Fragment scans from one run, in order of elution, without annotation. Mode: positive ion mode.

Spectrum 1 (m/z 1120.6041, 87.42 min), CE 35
400.9595 (105) / 505.5366 (415) / 565.7571 (304) / 624.3878 (250) / 677.6340 (563) / 773.4042 (362) / 808.8088 (353) / 821.5820 (478) / 822.9338 (325) / 839.9689 (558)
848.2318 (180) / 856.4120 (349) / 862.6807 (762) / 916.7531 (288) / 937.4038 (242) / 944.7354 (489) / 950.9690 (198) / 956.1338 (594) / 963.9961 (1000) / 989.9788 (718)
1005.6841 (410) / 1028.1511 (492) / 1032.1133 (311) / 1040.9412 (250) / 1048.0330 (473) / 1050.5270 (162) / 1058.0641 (317) / 1074.5205 (435) / 1076.7671 (155) / 1101.6766 (205)
1102.5110 (611)

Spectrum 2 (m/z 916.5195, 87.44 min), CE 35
367.3877 (101) / 377.1978 (138) / 445.4969 (108) / 461.4313 (169) / 544.4211 (104) / 557.7441 (472) / 602.1656 (134) / 603.1047 (242) / 616.2332 (184) / 617.3835 (180)
619.4813 (148) / 620.8070 (188) / 675.4077 (115) / 690.7026 (135) / 706.1954 (135) / 723.9844 (155) / 727.7502 (291) / 743.9262 (113) / 748.7451 (173) / 754.7534 (177)
757.5383 (182) / 781.6345 (226) / 789.5554 (434) / 819.3885 (202) / 824.3270 (167) / 824.9712 (108) / 827.7438 (109) / 839.7516 (124) / 851.7543 (123) / 854.5328 (145)
869.6562 (105) / 873.4976 (164) / 879.9404 (321) / 888.7210 (235) / 893.6929 (116) / 897.8378 (1000)

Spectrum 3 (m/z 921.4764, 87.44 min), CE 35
347.1896 (34) / 481.1868 (31) / 519.4090 (62) / 643.3692 (346) / 655.5587 (23) / 681.4736 (1000) / 682.4973 (30) / 759.5202 (89) / 795.2801 (24) / 817.6481 (21)
848.4644 (24) / 902.6118 (25) / 903.3542 (72)

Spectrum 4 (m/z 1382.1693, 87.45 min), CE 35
771.7661 (271) / 798.2350 (743) / 1017.7551 (507) / 1168.3613 (411) / 1237.0459 (309) / 1326.7534 (1000) / 1363.7388 (204) / 1364.3719 (217)

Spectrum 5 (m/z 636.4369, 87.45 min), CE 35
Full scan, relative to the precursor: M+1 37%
221.0474 (118) / 224.7609 (177) / 233.0463 (233) / 264.1152 (161) / 274.3287 (150) / 303.2442 (123) / 312.3269 (170) / 327.4011 (116) / 340.3442 (171) / 360.8927 (142)
371.2720 (113) / 387.2071 (232) / 407.4428 (176) / 419.2398 (125) / 432.2070 (151) / 436.3030 (140) / 475.6533 (226) / 497.5062 (119) / 506.3839 (158) / 508.5546 (226)
521.1964 (119) / 538.5121 (125) / 549.4749 (182) / 576.2223 (135) / 577.4095 (149) / 579.6121 (113) / 582.4710 (304) / 583.3987 (143) / 591.4995 (215) / 593.3149 (209)
600.4762 (1000) / 601.3666 (581) / 605.1686 (163) / 610.3807 (129) / 618.3626 (673) / 619.2649 (864)

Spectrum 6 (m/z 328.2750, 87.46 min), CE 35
111.0731 (24) / 123.1254 (22) / 128.9038 (50) / 129.9365 (22) / 143.0667 (30) / 144.0472 (22) / 155.1034 (26) / 183.2064 (27) / 199.1841 (21) / 213.0927 (29)
214.1302 (47) / 227.1738 (56) / 228.2030 (29) / 241.1607 (27) / 249.2441 (50) / 269.2479 (91) / 282.2888 (54) / 286.9575 (22) / 292.1708 (40) / 299.2294 (32)
300.1960 (30) / 309.2498 (327) / 310.2496 (1000)

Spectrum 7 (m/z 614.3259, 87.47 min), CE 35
265.1949 (124) / 307.0066 (95) / 311.3368 (134) / 321.2588 (94) / 343.1908 (89) / 363.4163 (110) / 369.1505 (93) / 375.1232 (134) / 380.8843 (91) / 400.2800 (95)
409.3486 (117) / 411.2819 (129) / 439.4933 (109) / 441.4101 (139) / 471.2791 (122) / 472.5383 (209) / 477.7093 (95) / 501.4821 (174) / 521.5724 (167) / 524.0989 (186)
539.8785 (138) / 541.7916 (128) / 546.6612 (156) / 551.3075 (136) / 554.4271 (305) / 555.4344 (179) / 556.4329 (99) / 567.4664 (98) / 571.7794 (139) / 577.8992 (141)
578.5737 (136) / 583.5547 (162) / 591.1376 (124) / 595.4617 (1000) / 596.4643 (488) / 604.5747 (91)

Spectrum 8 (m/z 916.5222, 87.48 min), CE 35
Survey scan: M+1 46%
351.1259 (182) / 373.3083 (137) / 463.1482 (124) / 472.0623 (158) / 479.5698 (119) / 487.5931 (183) / 507.3171 (163) / 514.4252 (180) / 523.8851 (190) / 529.3926 (144)
557.4733 (146) / 564.3779 (187) / 571.3575 (471) / 578.1707 (185) / 605.4074 (162) / 665.9240 (135) / 688.4429 (369) / 714.2787 (144) / 724.3657 (245) / 725.4669 (259)
745.6478 (171) / 750.6626 (124) / 760.7774 (396) / 781.0989 (482) / 782.5565 (160) / 803.9270 (149) / 822.2562 (170) / 827.3415 (186) / 832.6339 (189) / 841.6061 (154)
858.2246 (356) / 861.5615 (195) / 869.8885 (570) / 897.0564 (267) / 897.7495 (1000) / 898.6318 (599)

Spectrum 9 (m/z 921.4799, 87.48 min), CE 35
481.3782 (64) / 519.4238 (95) / 643.3742 (302) / 681.4878 (1000) / 682.6631 (37) / 759.4083 (101) / 853.4835 (20) / 888.5276 (22) / 902.4072 (53) / 903.8458 (21)

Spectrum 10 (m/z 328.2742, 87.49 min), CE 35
94.9795 (24) / 96.9578 (29) / 109.0391 (37) / 111.0594 (27) / 129.0322 (39) / 129.9816 (21) / 130.9751 (29) / 141.1546 (24) / 143.1016 (37) / 155.1927 (28)
157.0732 (22) / 214.1981 (45) / 216.1704 (22) / 227.1361 (44) / 228.1125 (54) / 249.1496 (53) / 250.1995 (55) / 269.1601 (57) / 281.1789 (35) / 282.3190 (96)
291.2126 (28) / 292.3303 (51) / 299.3504 (40) / 309.1884 (417) / 310.2723 (1000) / 311.3087 (30)

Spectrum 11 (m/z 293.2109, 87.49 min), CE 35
149.0048 (22) / 169.1435 (29) / 171.1256 (34) / 247.1186 (26) / 251.0688 (23) / 257.2354 (42) / 265.2436 (26) / 275.2078 (1000)

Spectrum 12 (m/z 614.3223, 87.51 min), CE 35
261.2178 (70) / 300.2458 (83) / 311.2937 (130) / 357.3286 (98) / 359.2183 (123) / 362.0200 (89) / 371.1796 (118) / 395.3850 (88) / 397.1647 (71) / 417.3427 (75)
423.4396 (74) / 433.1235 (81) / 442.2703 (73) / 453.1890 (74) / 456.5571 (78) / 463.3009 (306) / 479.0072 (167) / 521.4465 (199) / 526.0295 (163) / 530.5579 (139)
543.3727 (103) / 553.3547 (137) / 554.4777 (83) / 564.8302 (130) / 567.0986 (124) / 568.1694 (288) / 569.0720 (151) / 577.5714 (208) / 579.0972 (114) / 581.4333 (111)
582.4227 (89) / 586.1456 (85) / 595.4736 (1000) / 596.3277 (611) / 597.5731 (167) / 605.5286 (70)

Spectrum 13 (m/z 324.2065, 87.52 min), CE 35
212.1299 (36) / 268.1638 (1000)

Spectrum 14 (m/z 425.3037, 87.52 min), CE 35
184.0878 (43) / 197.1797 (40) / 223.1553 (58) / 227.2401 (44) / 237.0806 (48) / 237.8716 (38) / 243.2346 (47) / 267.0721 (49) / 271.2485 (54) / 277.0779 (51)
288.8041 (49) / 295.2924 (77) / 299.1994 (46) / 309.0984 (44) / 323.3545 (65) / 326.2292 (40) / 327.1126 (74) / 337.1940 (61) / 339.1953 (39) / 347.4152 (46)
349.0847 (38) / 349.7179 (42) / 351.1337 (58) / 363.2201 (63) / 365.3156 (193) / 366.3622 (63) / 367.1022 (115) / 378.6881 (41) / 379.3630 (137) / 381.2760 (147)
383.9671 (85) / 391.3086 (58) / 393.2722 (40) / 395.0619 (44) / 407.3055 (1000) / 408.3609 (78)

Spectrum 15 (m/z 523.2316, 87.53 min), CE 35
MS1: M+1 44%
177.0572 (190) / 179.1161 (54) / 227.1147 (84) / 237.1872 (54) / 241.1461 (98) / 251.2509 (141) / 263.1798 (68) / 271.2726 (59) / 293.1448 (144) / 295.1454 (158)
307.2651 (68) / 328.7362 (62) / 333.0747 (129) / 335.2852 (90) / 337.3367 (143) / 357.1557 (140) / 365.2729 (74) / 367.1141 (60) / 373.4440 (60) / 398.1660 (70)
407.3580 (77) / 409.2188 (55) / 418.2767 (57) / 425.4581 (70) / 433.4202 (68) / 449.2589 (87) / 460.4943 (71) / 463.4510 (153) / 464.4555 (86) / 465.4987 (184)
476.7089 (103) / 477.4658 (121) / 504.3806 (823) / 505.3123 (1000) / 506.1922 (57) / 514.2662 (90)

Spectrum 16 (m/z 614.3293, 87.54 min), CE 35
191.2067 (61) / 262.2109 (81) / 275.1284 (74) / 312.3145 (64) / 327.3867 (56) / 331.0748 (106) / 355.2292 (67) / 365.2089 (79) / 368.8872 (64) / 389.2887 (56)
413.4276 (95) / 425.2344 (59) / 441.4389 (58) / 445.4393 (104) / 449.3161 (70) / 465.7629 (64) / 479.2281 (128) / 515.2341 (90) / 522.6403 (81) / 523.2667 (72)
539.4571 (61) / 540.4992 (86) / 545.5698 (68) / 549.8109 (86) / 553.4280 (229) / 554.3641 (129) / 556.2957 (74) / 567.8038 (174) / 577.5582 (179) / 578.7169 (227)
581.7341 (84) / 582.7045 (110) / 585.5556 (59) / 595.3979 (1000) / 596.3813 (750) / 597.4382 (119)

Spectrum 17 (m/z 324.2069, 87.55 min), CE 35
212.1706 (35) / 268.1615 (1000)

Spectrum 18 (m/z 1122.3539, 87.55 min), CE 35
412.0083 (31) / 434.2747 (24) / 440.2780 (36) / 455.2083 (47) / 457.2126 (31) / 547.1289 (35) / 604.7276 (57) / 621.2059 (32) / 671.3768 (37) / 675.2439 (20)
678.1355 (68) / 758.3005 (31) / 766.0594 (72) / 767.0067 (50) / 778.0763 (61) / 779.3848 (87) / 789.9335 (25) / 826.0179 (41) / 878.0865 (284) / 879.0742 (273)
890.3881 (270) / 891.3285 (30) / 921.6427 (54) / 978.3860 (23) / 980.4382 (87) / 990.1106 (1000) / 991.2032 (178) / 1003.6980 (42) / 1034.7963 (65) / 1063.6556 (26)
1086.1694 (59) / 1087.7009 (51) / 1089.7177 (22) / 1104.3877 (51)

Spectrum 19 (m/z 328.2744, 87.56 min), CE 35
95.0239 (29) / 111.0770 (30) / 128.9275 (34) / 130.0203 (26) / 143.0125 (42) / 144.1026 (21) / 155.1626 (21) / 156.1396 (25) / 169.0380 (23) / 186.0980 (21)
199.2150 (23) / 213.1571 (35) / 214.1906 (57) / 227.1686 (84) / 228.1913 (40) / 250.3033 (66) / 267.2227 (21) / 269.2340 (77) / 281.0924 (39) / 282.1236 (74)
286.2494 (46) / 291.2117 (22) / 292.3024 (53) / 300.3677 (34) / 310.2880 (1000) / 311.2192 (22)

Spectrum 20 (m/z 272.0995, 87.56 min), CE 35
203.0511 (463) / 204.0014 (1000) / 244.1544 (28) / 254.1841 (82)

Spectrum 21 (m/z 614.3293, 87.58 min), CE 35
189.0762 (58) / 218.2430 (50) / 273.1994 (57) / 309.3186 (58) / 325.3561 (52) / 333.3804 (54) / 349.0863 (65) / 363.3055 (51) / 381.2056 (60) / 401.2792 (93)
435.2492 (64) / 446.0516 (59) / 449.5421 (55) / 451.5098 (64) / 453.4528 (76) / 471.4837 (60) / 473.3347 (52) / 483.1102 (84) / 485.5731 (71) / 518.9085 (85)
521.5557 (177) / 533.1458 (61) / 537.3636 (64) / 550.9724 (109) / 553.4139 (132) / 554.5188 (105) / 555.4103 (175) / 567.5717 (219) / 568.7159 (135) / 570.3741 (107)
577.7536 (103) / 578.5945 (114) / 585.2652 (82) / 595.4162 (1000) / 596.4043 (666) / 597.3330 (308)

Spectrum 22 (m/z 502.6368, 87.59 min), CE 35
194.1770 (112) / 215.1457 (288) / 251.2020 (113) / 275.2726 (105) / 280.9272 (101) / 282.1695 (136) / 313.3045 (118) / 317.2589 (212) / 331.3570 (107) / 334.2649 (162)
335.2743 (211) / 349.3544 (134) / 364.3276 (173) / 367.2266 (144) / 377.1144 (130) / 398.3474 (171) / 400.2131 (141) / 402.1776 (277) / 415.4918 (194) / 422.4623 (131)
428.3456 (191) / 433.2660 (117) / 440.3169 (131) / 443.2092 (209) / 453.5503 (191) / 459.3021 (98) / 460.4690 (130) / 466.1389 (203) / 467.4975 (103) / 469.2923 (112)
471.4486 (131) / 472.2166 (117) / 480.0054 (218) / 483.0832 (138) / 484.2947 (1000) / 485.3036 (813)

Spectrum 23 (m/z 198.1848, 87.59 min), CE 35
67.0103 (121) / 68.9770 (502) / 71.0819 (84) / 71.9510 (138) / 78.9908 (194) / 81.0190 (558) / 81.8929 (42) / 82.9507 (987) / 85.0565 (96) / 86.0562 (204)
90.9398 (59) / 93.0042 (296) / 95.0741 (456) / 96.0875 (56) / 97.0512 (1000) / 100.0752 (321) / 106.9052 (583) / 109.0757 (123) / 110.0157 (44) / 110.9529 (328)
113.9970 (458) / 121.1065 (508) / 123.1668 (70) / 124.0697 (47) / 125.0782 (161) / 128.0070 (183) / 135.0772 (109) / 138.0877 (100) / 139.0609 (59) / 142.1505 (82)
156.1194 (119) / 157.0251 (55) / 163.0943 (167) / 180.0959 (360) / 181.2150 (121) / 183.0759 (106)

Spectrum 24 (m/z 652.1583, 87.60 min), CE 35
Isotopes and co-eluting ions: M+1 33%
271.0689 (1000) / 272.0339 (180) / 403.1567 (20) / 433.1586 (57) / 475.1768 (21) / 519.1876 (605) / 520.2774 (176) / 565.0941 (62) / 633.5246 (74) / 634.5782 (29)

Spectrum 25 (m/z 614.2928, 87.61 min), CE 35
221.0547 (106) / 235.1279 (90) / 255.1398 (100) / 327.0989 (105) / 331.2245 (165) / 378.2172 (95) / 380.8268 (141) / 387.3048 (111) / 401.0891 (137) / 405.3459 (141)
413.3244 (137) / 423.3138 (101) / 428.3900 (103) / 433.6843 (132) / 471.1691 (188) / 473.1158 (105) / 480.2818 (95) / 485.4208 (89) / 509.4277 (139) / 533.3572 (122)
537.2042 (161) / 539.5536 (107) / 542.4152 (103) / 553.4254 (220) / 554.4497 (197) / 555.4588 (99) / 557.6855 (96) / 567.4731 (164) / 568.3917 (106) / 578.1006 (208)
581.7095 (95) / 582.5442 (153) / 594.7224 (244) / 595.4046 (1000) / 596.3154 (834) / 597.4843 (134)

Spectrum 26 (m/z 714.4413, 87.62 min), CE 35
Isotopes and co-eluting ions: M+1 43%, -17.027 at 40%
249.2684 (139) / 302.9816 (103) / 309.1055 (99) / 346.2900 (163) / 366.9393 (142) / 403.3345 (164) / 418.3879 (127) / 445.1274 (104) / 448.4199 (129) / 460.4008 (110)
502.2551 (157) / 517.2061 (347) / 517.9855 (103) / 521.2242 (181) / 525.4677 (155) / 527.4143 (130) / 529.5743 (222) / 537.2095 (162) / 559.3879 (127) / 560.2161 (121)
569.6024 (107) / 584.8974 (156) / 587.5258 (143) / 621.5402 (111) / 627.5067 (177) / 656.2509 (110) / 668.2006 (443) / 669.0934 (115) / 671.3339 (229) / 675.2374 (186)
682.1952 (107) / 683.0790 (117) / 686.4867 (233) / 695.8094 (446) / 696.5738 (1000) / 697.5945 (388)

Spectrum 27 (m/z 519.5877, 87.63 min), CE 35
271.1349 (604) / 281.2068 (102) / 287.2062 (78) / 291.2174 (47) / 297.2319 (97) / 305.1302 (116) / 327.1311 (53) / 329.2051 (50) / 330.6588 (69) / 331.3874 (45)
333.3648 (70) / 337.3549 (94) / 355.1992 (49) / 365.2767 (84) / 375.4589 (79) / 380.2041 (49) / 385.4254 (71) / 406.9521 (58) / 421.4747 (145) / 433.1288 (155)
446.3019 (53) / 452.2916 (79) / 459.3879 (46) / 461.4696 (51) / 462.9294 (105) / 473.3495 (136) / 474.2106 (60) / 483.3659 (149) / 487.0282 (73) / 487.8966 (55)
488.8803 (70) / 492.5281 (73) / 501.4522 (1000) / 502.8274 (249) / 504.7039 (48) / 510.2617 (50)

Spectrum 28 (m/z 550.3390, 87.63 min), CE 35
193.2235 (94) / 196.8816 (130) / 231.1329 (128) / 241.2480 (130) / 251.1984 (101) / 275.3059 (134) / 281.1668 (104) / 283.9096 (115) / 287.0593 (106) / 293.3649 (196)
299.2852 (252) / 322.2130 (100) / 335.3491 (188) / 341.3320 (287) / 344.3258 (104) / 345.1766 (133) / 359.2900 (251) / 363.4022 (99) / 370.3730 (295) / 377.4023 (503)
391.4639 (323) / 395.2634 (484) / 460.4510 (96) / 467.3378 (141) / 476.3086 (177) / 479.3289 (158) / 496.1454 (111) / 504.3691 (254) / 507.2246 (116) / 514.4507 (95)
517.7215 (111) / 520.0434 (168) / 531.6497 (507) / 532.5096 (1000) / 533.3215 (462) / 541.3981 (100)

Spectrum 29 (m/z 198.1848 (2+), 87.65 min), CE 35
67.0140 (137) / 68.9901 (462) / 71.0477 (94) / 72.0964 (175) / 79.0083 (256) / 81.0426 (488) / 82.3480 (106) / 82.9974 (960) / 84.9608 (72) / 86.0253 (156)
93.0563 (398) / 95.0169 (476) / 96.9509 (1000) / 100.0908 (369) / 106.9476 (530) / 109.0193 (144) / 110.8725 (398) / 114.0724 (402) / 121.0686 (625) / 122.9066 (40)
124.0365 (104) / 125.1681 (227) / 128.1011 (239) / 135.0356 (161) / 137.1201 (52) / 138.0250 (115) / 139.0383 (66) / 142.0532 (90) / 156.1681 (164) / 157.1204 (76)
161.9902 (37) / 163.1471 (197) / 170.1625 (84) / 180.0744 (327) / 181.0274 (105) / 183.1516 (62)

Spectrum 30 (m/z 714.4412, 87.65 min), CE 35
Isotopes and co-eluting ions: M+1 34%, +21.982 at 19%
236.9937 (129) / 270.1190 (105) / 328.0353 (103) / 388.1384 (116) / 405.1951 (329) / 438.2549 (103) / 450.2453 (130) / 450.9305 (103) / 453.4110 (138) / 486.4308 (156)
499.3635 (126) / 502.4103 (122) / 503.1810 (117) / 513.5397 (130) / 516.8073 (96) / 517.6099 (235) / 541.8408 (104) / 559.7151 (88) / 565.1505 (120) / 602.5335 (281)
610.6044 (140) / 625.9661 (144) / 627.0273 (293) / 635.4788 (186) / 639.1003 (137) / 640.2825 (178) / 656.6290 (108) / 667.4311 (187) / 668.4117 (156) / 670.1068 (182)
678.3974 (149) / 679.7046 (130) / 684.5288 (159) / 695.5462 (866) / 696.4505 (1000) / 697.3548 (628)

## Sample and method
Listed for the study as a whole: Petroselinum crispum, blank sample
Mass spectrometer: LTQ-FT (Thermo Fisher Scientific)
Run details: tissue: shoot; cultivar: Paramount; treatment: cultivation shelf grown; organism: Petroselinum crispum
Study: LC-MS analysis of parsley
